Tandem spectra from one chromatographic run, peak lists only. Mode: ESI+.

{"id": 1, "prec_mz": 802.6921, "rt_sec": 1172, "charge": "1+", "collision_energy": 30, "mz": [115.772, 167.655, 174.655, 184.074], "intensity": [0.676, 0.676, 0.814, 1.000]}

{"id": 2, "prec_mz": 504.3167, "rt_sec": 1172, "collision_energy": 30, "mz": [69.863, 71.705, 88.112, 102.128, 144.256, 158.915, 379.581], "intensity": [0.205, 0.230, 1.000, 0.372, 0.196, 0.208, 0.222]}

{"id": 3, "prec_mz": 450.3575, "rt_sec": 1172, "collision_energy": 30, "mz": [58.381, 59.060, 60.081, 77.157, 88.112, 182.603, 241.663], "intensity": [0.208, 0.533, 0.666, 0.215, 1.000, 0.193, 0.193]}

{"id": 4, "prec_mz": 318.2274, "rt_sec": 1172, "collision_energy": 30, "mz": [77.060, 96.867, 101.060, 115.075, 251.139], "intensity": [0.876, 0.816, 0.961, 0.899, 1.000]}

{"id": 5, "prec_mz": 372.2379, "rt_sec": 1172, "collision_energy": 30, "mz": [88.112, 102.128, 129.331, 141.742, 141.806, 239.830], "intensity": [1.000, 0.350, 0.225, 0.214, 0.240, 0.196]}

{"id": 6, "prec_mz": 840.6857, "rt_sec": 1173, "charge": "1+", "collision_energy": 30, "mz": [120.345, 163.768, 184.073, 322.097], "intensity": [0.841, 0.790, 1.000, 0.886]}

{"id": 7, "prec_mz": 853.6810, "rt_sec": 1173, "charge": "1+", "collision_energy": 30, "mz": [124.075, 374.665, 467.961], "intensity": [0.889, 1.000, 0.948]}

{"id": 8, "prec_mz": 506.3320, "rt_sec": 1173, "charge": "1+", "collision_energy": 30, "mz": [59.060, 88.112, 102.128, 345.410], "intensity": [0.269, 1.000, 0.240, 0.181]}

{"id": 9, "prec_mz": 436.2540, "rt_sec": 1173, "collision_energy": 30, "mz": [71.085, 149.023, 167.034, 259.977], "intensity": [0.151, 1.000, 0.217, 0.050]}

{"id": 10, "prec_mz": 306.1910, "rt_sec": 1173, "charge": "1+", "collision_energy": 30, "mz": [158.105, 192.774, 206.976, 245.932], "intensity": [0.859, 1.000, 0.839, 0.820]}

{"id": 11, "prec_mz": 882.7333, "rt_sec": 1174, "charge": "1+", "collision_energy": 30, "mz": [132.007, 141.511, 188.092], "intensity": [0.832, 0.771, 1.000]}

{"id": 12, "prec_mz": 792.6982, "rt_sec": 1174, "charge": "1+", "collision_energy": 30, "mz": [88.112, 404.949, 701.814], "intensity": [1.000, 0.890, 0.864]}

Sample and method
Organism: Caenorhabditis elegans
MS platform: Thermo Orbitrap ID-X Tribrid
Genotype: osm-8(dr170) mutant
Method: positive mode lipidomics, C18
Material: whole worms (day 1 adults)
Time: day 1 adult
Medium: NGM plates with OP50, 51 mM NaCl
This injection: sample source: C.Elegans tissue
Title: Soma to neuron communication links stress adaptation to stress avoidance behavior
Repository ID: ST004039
